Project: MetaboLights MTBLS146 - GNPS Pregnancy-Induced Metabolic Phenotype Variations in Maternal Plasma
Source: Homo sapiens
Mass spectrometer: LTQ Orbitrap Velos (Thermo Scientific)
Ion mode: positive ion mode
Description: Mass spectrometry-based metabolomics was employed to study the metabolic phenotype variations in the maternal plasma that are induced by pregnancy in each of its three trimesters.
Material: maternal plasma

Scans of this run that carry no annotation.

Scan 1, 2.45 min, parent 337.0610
132.0700:7 138.1575:6 146.0984:4 160.1132:3 175.1333:23 178.0628:5 203.1481:100 204.0695:72 217.1313:66 221.1257:12 233.1364:20 247.1530:97 275.1491:7 279.1567:65 291.1407:17 293.1866:13 319.1701:3

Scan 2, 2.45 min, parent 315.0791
136.0421:3 137.1107:7 138.0618:5 153.9935:4 182.0294:55 195.0271:3 211.0717:6 225.1221:3 239.0953:15 253.1347:7 256.1232:7 257.1215:100 258.1088:4 271.1580:6

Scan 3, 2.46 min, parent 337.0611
132.0864:7 138.1085:6 146.0808:4 175.1220:23 178.0550:4 203.1409:100 204.0632:71 217.1215:65 221.1371:11 233.1310:20 235.1663:3 247.1454:93 275.1607:7 279.1683:66 291.1267:16 293.1669:13

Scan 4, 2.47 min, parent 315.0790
137.1284:6 138.1014:6 154.0148:4 182.0199:53 211.0852:6 239.0712:16 253.1054:7 256.1483:8 257.1256:100 258.1166:5 271.1687:7

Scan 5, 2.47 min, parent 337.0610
132.0865:8 138.1116:7 146.0773:4 160.1217:3 175.1128:24 178.0790:3 203.1290:100 204.0536:70 213.1653:3 217.0949:66 221.1185:11 233.1112:19 235.1346:3 247.1256:94 275.1399:7 277.1582:3 279.1148:64 291.1443:16 293.1729:12 319.1059:3

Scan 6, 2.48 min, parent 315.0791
137.1332:7 138.0631:5 154.0218:3 182.0078:56 195.1183:4 211.0913:6 239.1039:18 253.1207:7 256.1186:6 257.1128:100 271.1251:7

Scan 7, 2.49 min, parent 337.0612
132.0813:8 138.1026:6 146.0806:4 160.1042:4 175.0894:23 178.0137:4 203.1144:100 204.0275:69 213.0813:3 217.1077:63 221.1077:11 233.1162:20 235.0928:4 247.1320:94 275.1432:7 277.1225:3 279.1525:65 291.1494:17 293.1767:14 319.1667:4

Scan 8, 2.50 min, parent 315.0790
136.0711:3 137.1383:6 138.0539:6 154.0275:4 156.0159:3 182.0400:59 211.0897:6 225.1703:4 239.1086:18 253.1322:7 256.1446:7 257.1357:100 258.0976:3 271.1451:7

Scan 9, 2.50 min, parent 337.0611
132.0476:7 138.1050:6 146.0819:4 160.1653:4 175.0806:23 178.0590:4 203.1105:100 204.0464:69 217.0927:63 221.1003:11 233.1066:21 235.1461:3 247.1374:92 275.1392:7 277.1491:3 279.1320:66 291.1129:16 293.1531:15

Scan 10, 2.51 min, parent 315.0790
136.0878:3 137.1491:6 138.0787:6 154.0556:4 182.0588:56 195.0760:4 211.1106:6 239.1678:18 253.1625:8 256.1786:6 257.1770:100 258.1483:5 271.1827:8

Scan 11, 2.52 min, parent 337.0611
132.0627:7 138.1144:7 146.0677:5 160.1071:3 175.0901:23 178.1426:3 203.1086:100 204.0336:70 217.0931:63 221.1095:12 233.0952:20 235.1495:3 247.1508:93 275.1241:7 277.0685:3 279.1572:65 291.1366:18 293.1388:14 319.1007:3

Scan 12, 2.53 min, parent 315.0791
137.1006:6 138.0976:7 154.0044:3 182.0374:57 195.0819:3 211.0734:6 225.1041:3 239.1024:17 253.1331:6 256.1388:7 257.1129:100 258.1232:3 271.1678:8

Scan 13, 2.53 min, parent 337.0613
132.0953:7 138.1350:7 146.1502:4 160.1135:4 175.0950:23 178.0647:3 203.1293:100 204.0437:70 217.1054:66 221.0967:12 233.1318:21 235.1001:4 247.1319:95 275.1123:7 277.1481:3 279.1461:62 291.1360:17 293.1853:14 319.1827:3

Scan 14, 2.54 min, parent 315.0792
137.1684:6 138.1371:6 154.1504:4 156.0866:3 182.0815:52 195.1080:4 211.0913:4 225.2044:4 239.1478:16 253.1693:6 256.1782:7 257.1880:100 258.1561:4 271.1958:7

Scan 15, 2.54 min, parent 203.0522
100.0647:45 125.1522:17 126.1259:16 129.1181:12 130.0012:7 131.1028:8 133.1440:30 135.0673:8 143.0575:40 146.0892:5 147.1269:16 150.0042:12 157.0641:33 158.1347:30 159.0721:10 160.1083:17 171.1095:13 172.0649:26 175.0870:25 185.0257:100 186.1075:30 188.1412:8

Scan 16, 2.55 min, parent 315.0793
137.1452:7 138.0536:5 154.0440:4 182.0541:58 195.1003:4 211.1047:5 225.2031:3 239.1177:18 253.1384:7 256.1459:8 257.1707:100 258.1262:5 271.1617:8

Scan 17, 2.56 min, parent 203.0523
115.1506:8 116.1318:26 118.0980:22 126.1378:17 129.1370:12 131.1100:8 135.0113:5 143.0824:30 147.1783:15 150.0555:4 151.1696:6 157.1034:17 158.1921:30 159.1109:14 160.1562:20 161.1799:8 167.1913:8 171.1436:14 172.0938:23 175.0679:28 185.1028:100 188.1314:9

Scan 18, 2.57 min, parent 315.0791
136.1024:3 137.1279:7 138.0480:6 153.9987:4 156.0392:3 182.0483:55 195.0318:3 211.0603:5 225.1864:4 239.0899:16 253.1226:6 256.1210:7 257.1255:100 258.1169:4 271.1015:7

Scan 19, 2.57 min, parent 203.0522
100.1214:28 113.1493:6 115.1368:10 116.1274:30 118.1368:20 121.0662:7 126.1199:9 129.0992:15 135.1555:9 142.9355:40 146.1215:7 147.1113:14 150.1353:5 156.9518:36 158.1252:29 159.0591:7 160.1449:15 161.1244:20 172.0874:31 175.1608:30 185.1560:100 186.1481:15

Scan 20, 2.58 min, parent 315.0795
136.0750:3 137.1425:5 138.0675:5 154.0528:3 182.0441:58 211.0775:5 225.1273:4 239.0904:16 253.1445:7 256.1945:6 257.1418:100 271.1879:8

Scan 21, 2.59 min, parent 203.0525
88.1076:7 116.0624:21 119.0927:9 126.0738:22 129.1003:13 131.0651:7 135.0801:7 142.9786:38 146.1380:10 147.0813:11 149.9897:11 157.1268:26 158.1852:22 159.0576:24 160.0862:14 161.1365:13 171.1700:12 172.1331:19 175.1165:27 185.0523:100 186.0114:18 188.0266:6

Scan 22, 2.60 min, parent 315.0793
136.0704:4 137.1418:7 138.0606:6 154.0291:4 182.0428:58 195.1551:4 211.0359:5 225.1094:4 239.1126:17 253.1129:7 256.1208:7 257.1526:100 258.1028:3 271.1201:8

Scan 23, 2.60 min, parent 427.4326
394.8968:100 396.4001:4 413.4312:53 414.2372:4

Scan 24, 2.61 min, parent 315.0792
137.1295:6 138.0697:6 153.9781:4 156.0185:3 182.0452:58 195.0494:4 211.0567:6 225.0873:4 239.0894:17 253.0856:8 256.1474:7 257.1003:100 258.0842:4 271.1268:7

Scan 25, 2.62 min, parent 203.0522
88.0567:7 100.1367:48 118.0567:19 121.1343:7 125.0812:24 126.1090:23 129.1655:13 133.1749:26 135.1650:11 143.0495:47 147.0760:8 150.0447:13 157.1041:24 158.1172:26 159.1952:23 160.0859:14 161.1414:30 170.9961:11 172.1176:42 175.0462:30 185.1287:100 186.0620:24

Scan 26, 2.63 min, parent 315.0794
137.1382:6 138.0633:5 154.0321:4 156.0484:3 182.0689:55 195.0845:4 211.0803:5 225.1117:4 239.1045:15 253.1359:6 256.1355:7 257.1446:100 258.1292:3 271.1589:8

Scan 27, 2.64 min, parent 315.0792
136.1176:3 137.1324:7 138.0530:5 154.0478:4 156.0075:3 182.0255:52 195.0346:4 211.0314:5 225.0880:3 239.0706:15 253.1114:7 256.1108:7 257.1047:100 258.1241:3 271.0911:7

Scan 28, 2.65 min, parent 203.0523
85.0374:4 118.0839:20 131.0785:8 135.1438:4 143.1230:35 145.0564:3 146.1107:6 147.1778:5 156.9993:33 159.1129:12 160.1696:11 161.1677:27 171.0524:8 172.1973:17 173.0585:5 175.1458:32 185.0576:100 186.0687:14

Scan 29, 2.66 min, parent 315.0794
137.1219:6 138.1344:6 153.9748:4 182.0341:55 195.0694:3 211.0671:6 225.0737:3 239.0783:17 253.1155:7 256.1386:6 257.1313:100 258.2168:3 271.1470:7

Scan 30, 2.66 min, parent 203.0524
72.0292:7 116.0729:24 121.1589:4 125.1621:18 126.1378:21 130.0610:7 131.1470:10 132.1195:4 133.1555:11 134.9636:8 143.1042:18 157.0218:26 158.1628:16 159.0959:15 160.1131:12 161.1082:5 171.1548:11 172.1461:22 173.1820:7 185.1771:100 186.0719:12 188.1952:10

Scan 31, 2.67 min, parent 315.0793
137.1152:6 138.0737:5 154.0970:4 156.0237:3 182.0262:56 211.0772:5 225.1092:3 239.1378:16 253.1292:8 256.1444:6 257.1110:100 271.1283:7

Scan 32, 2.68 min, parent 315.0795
136.0460:3 137.1111:7 138.1171:6 154.0322:4 182.0309:57 211.0913:5 225.1051:3 239.0995:16 253.1135:7 256.1514:6 257.1157:100 258.1221:4 271.1314:9

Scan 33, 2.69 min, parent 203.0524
100.0662:58 111.0755:7 112.1180:4 113.1189:5 116.0891:28 118.1234:14 121.1474:6 126.1331:16 133.1642:11 143.0691:42 150.1114:9 157.0786:16 159.1753:15 160.1407:18 161.1353:8 171.1981:7 172.0970:23 175.1211:28 185.0926:100 186.1370:11 187.1254:14 188.1505:6

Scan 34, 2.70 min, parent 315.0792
137.1295:6 138.0972:6 154.0393:4 156.0675:4 182.0773:57 195.0600:3 211.0593:5 225.0998:4 239.1345:18 253.1401:8 256.2008:8 257.1539:100 271.1399:8

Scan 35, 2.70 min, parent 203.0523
111.1511:6 115.1199:10 116.0438:28 118.0917:16 121.1187:6 125.1145:22 130.9519:12 133.1315:23 143.0839:39 145.1097:11 146.1097:5 147.1304:11 150.0758:16 157.0581:24 158.1060:29 159.1167:18 160.1275:14 171.0455:8 172.1473:33 175.0609:40 185.1896:100 186.1804:17

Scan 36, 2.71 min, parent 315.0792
136.0587:3 137.1533:7 138.0918:5 154.0415:4 182.0604:56 195.0658:4 211.1033:5 239.1209:15 253.1620:7 256.2077:8 257.1501:100 258.1649:3 271.1900:9

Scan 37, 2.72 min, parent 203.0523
100.1067:48 116.1201:31 118.1224:13 125.0910:14 129.1432:12 131.1317:9 133.0721:9 135.0744:10 143.1624:32 146.1097:5 147.1305:14 150.1244:6 157.1542:28 159.1866:8 160.1991:11 161.1459:13 171.1949:9 172.1590:14 173.1058:7 175.1803:20 185.1307:100 186.1751:13

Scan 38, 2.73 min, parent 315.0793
137.1667:6 138.1483:6 154.0130:3 182.0697:58 195.0737:4 211.1030:5 225.1019:3 239.1288:16 253.1693:7 256.1965:7 257.1599:100 258.1387:3 271.1664:9

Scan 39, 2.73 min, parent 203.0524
95.0922:6 114.1095:6 115.0820:6 116.0984:21 125.1346:19 126.0459:9 129.1685:13 131.1277:6 143.0433:37 150.1146:13 157.0820:23 158.0828:18 159.1577:14 160.1568:11 161.1891:18 171.1425:11 172.2043:16 173.0617:8 175.1354:20 185.1764:100 186.1777:13 188.1276:5

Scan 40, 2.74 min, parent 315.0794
136.0818:3 137.1761:7 138.1125:5 154.0847:4 182.0974:57 211.2188:5 225.1233:3 239.1436:18 253.1768:7 256.1930:7 257.1913:100 258.1756:4 271.1964:8

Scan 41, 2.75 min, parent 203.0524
115.1573:8 116.1434:19 118.1043:16 125.1203:21 126.1641:11 129.0650:20 131.1351:12 133.1162:7 143.1217:26 147.1679:7 150.0306:9 157.1232:32 158.1270:23 159.1386:18 160.1665:14 161.1481:12 171.1108:24 172.1888:30 173.1210:9 175.1167:39 185.0724:100 186.2233:7

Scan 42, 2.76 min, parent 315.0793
136.0900:3 137.1530:7 138.0781:4 154.0405:4 182.0620:58 195.0569:3 211.1257:6 225.1279:3 239.1265:17 253.1467:8 256.1587:7 257.1372:100 271.1487:7

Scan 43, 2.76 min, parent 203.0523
118.0807:17 125.1566:22 129.1437:12 130.1158:3 131.1668:5 135.0193:4 143.0561:28 144.0785:5 145.1391:4 147.1642:14 149.9160:13 157.0984:26 158.1282:14 159.0726:22 160.1706:14 161.1510:18 166.9110:4 171.1589:12 173.1647:6 175.1809:35 185.0800:100 186.1265:11

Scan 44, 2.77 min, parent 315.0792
137.1424:7 138.1009:7 154.0622:4 182.0651:56 195.0995:4 211.0942:5 225.1138:4 239.1384:15 253.1501:8 256.1877:7 257.1545:100 271.1638:8

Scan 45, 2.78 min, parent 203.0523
109.1193:3 114.1551:5 116.1221:19 126.1296:7 129.1137:14 130.0594:8 131.1581:3 133.0501:13 135.1772:6 143.1549:26 147.1716:10 150.1128:9 157.0247:36 158.1614:26 159.0638:18 160.1422:12 167.1646:4 172.1156:27 175.0943:35 185.1828:100 186.2253:9 188.1278:6

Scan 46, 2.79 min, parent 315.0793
137.1653:5 138.1132:6 154.1077:4 182.0901:55 195.0911:3 211.1192:5 225.1620:3 239.1409:15 253.2194:8 256.1789:6 257.1950:100 271.1969:8

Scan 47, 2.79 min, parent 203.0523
113.1283:5 118.0075:12 129.1399:11 131.1439:11 135.1525:12 143.1074:29 145.0991:9 147.1825:14 149.0473:5 150.1024:12 157.0275:24 160.0359:15 161.1755:19 171.0761:8 172.1836:22 173.1383:3 174.1705:4 175.0935:25 185.1499:100 186.0723:5

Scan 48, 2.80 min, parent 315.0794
137.1539:6 138.0905:6 154.0380:4 182.0648:53 195.0745:3 211.1007:4 225.1396:3 239.0898:16 253.1358:7 256.2155:7 257.1295:100 271.1583:7

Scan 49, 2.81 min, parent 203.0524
113.1195:8 118.1337:17 130.1730:4 131.1383:13 135.0728:3 139.1348:4 143.1638:42 150.0986:6 157.0839:24 158.1781:17 159.1703:29 160.1089:8 161.1004:21 171.0867:11 172.1925:24 173.1159:4 175.1058:29 185.1438:100 186.1590:8 188.2101:10

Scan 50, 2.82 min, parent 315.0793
137.1254:7 138.0725:7 153.9898:3 182.0215:56 195.0591:4 211.0466:6 225.0934:3 239.1179:16 253.1285:7 256.1414:6 257.1437:100 271.1318:8

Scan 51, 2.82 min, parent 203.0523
100.1277:27 113.1223:6 115.1303:8 116.1495:18 125.1695:9 129.1332:11 131.0603:11 135.0987:5 143.1847:35 146.1298:4 147.0462:14 157.1149:34 158.1232:27 159.1459:13 160.2026:16 161.2030:14 171.0388:20 172.1716:21 173.0423:9 175.1176:34 185.0881:100 186.2313:6

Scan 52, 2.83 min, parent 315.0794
136.0457:3 137.1201:7 138.0789:6 154.0159:5 156.0385:4 182.0266:54 195.0301:3 211.0808:5 225.0805:3 239.0963:17 253.1228:7 256.1665:6 257.1188:100 271.1389:9

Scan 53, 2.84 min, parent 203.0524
118.1015:28 126.1559:8 133.1617:20 135.1450:18 143.1773:41 145.0781:8 147.1604:17 150.0605:12 157.1617:45 158.1503:21 159.1293:22 160.1715:24 161.1521:13 167.1642:11 171.1894:26 172.1846:41 173.1242:9 174.1935:5 175.1294:46 185.1331:100 186.1624:18 188.1644:13

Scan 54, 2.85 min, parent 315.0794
138.0909:6 154.0632:4 182.0632:55 211.1006:5 225.1456:3 239.1055:15 253.1417:7 255.1316:3 256.1733:8 257.1618:100 271.1559:8

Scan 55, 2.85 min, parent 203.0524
100.1171:23 113.1170:7 121.1257:9 125.0709:13 129.1005:26 131.1682:14 133.1103:12 135.0203:7 143.0460:32 145.0587:7 150.1314:14 157.0581:44 158.0864:29 159.0937:28 160.1633:22 161.1854:16 171.1257:27 172.2024:40 173.0459:11 175.0336:36 185.0588:100 186.0942:12

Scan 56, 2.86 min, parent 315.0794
136.0531:3 137.1387:7 138.0686:5 154.0459:4 182.0523:58 195.0518:3 211.0648:6 225.1070:4 239.1034:16 253.1003:7 256.1431:7 257.1432:100 271.1600:8

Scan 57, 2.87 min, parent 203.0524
115.1307:8 118.1268:27 125.1682:10 126.1520:9 129.1157:16 131.0839:11 133.1258:26 143.1238:32 147.1434:12 150.0450:12 157.0390:37 158.0961:21 158.9983:27 160.1196:15 161.0956:16 162.0483:8 171.0355:27 172.1016:44 173.0946:9 175.0341:41 185.0783:100 186.0722:12

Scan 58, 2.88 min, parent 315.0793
136.0691:3 137.1252:7 138.0797:6 154.0129:3 156.0152:3 182.0289:59 195.0745:3 211.0806:6 225.1336:3 239.1371:17 253.1817:7 256.1411:7 257.1175:100 271.1283:9

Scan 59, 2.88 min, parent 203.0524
100.0849:10 116.0976:15 118.0981:9 121.1423:10 125.1224:8 129.1242:17 130.1388:8 133.0609:18 143.0883:22 147.0867:20 150.0463:9 157.0839:31 158.1016:21 159.0600:25 160.0497:19 161.1119:23 171.0318:15 172.1881:27 173.1205:8 175.0811:42 185.0175:100 186.0765:8

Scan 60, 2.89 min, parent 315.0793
136.0639:3 137.1136:6 138.0578:6 153.9930:4 182.0478:56 211.1060:5 225.0489:4 239.0901:17 253.1209:6 256.1236:6 257.1260:100 271.1510:9

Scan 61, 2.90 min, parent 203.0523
116.0944:24 118.0890:13 125.1694:7 126.1468:9 129.1684:16 130.0945:8 133.1506:13 143.0419:30 147.1015:12 150.0936:8 157.0298:33 158.1126:18 159.0749:31 161.1509:17 167.0494:10 170.9866:12 172.1282:24 173.0737:6 175.0126:38 185.0616:100 186.2012:11 188.1681:9

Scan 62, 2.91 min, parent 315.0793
136.0580:4 137.1187:6 138.0369:5 154.0636:4 182.0507:59 195.0466:3 211.0372:5 225.0999:4 239.0966:16 253.1011:7 256.1312:8 257.1188:100 271.1070:8

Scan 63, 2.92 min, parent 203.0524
88.0757:14 100.1337:16 115.1260:6 125.1300:10 131.0782:13 133.1207:20 135.1030:8 143.0372:23 147.1834:20 149.1708:6 150.1294:16 157.0032:37 159.1012:38 160.1099:26 161.0440:21 171.0620:21 172.1806:19 173.0702:10 175.0820:50 185.0779:100 186.0852:17 188.1121:12
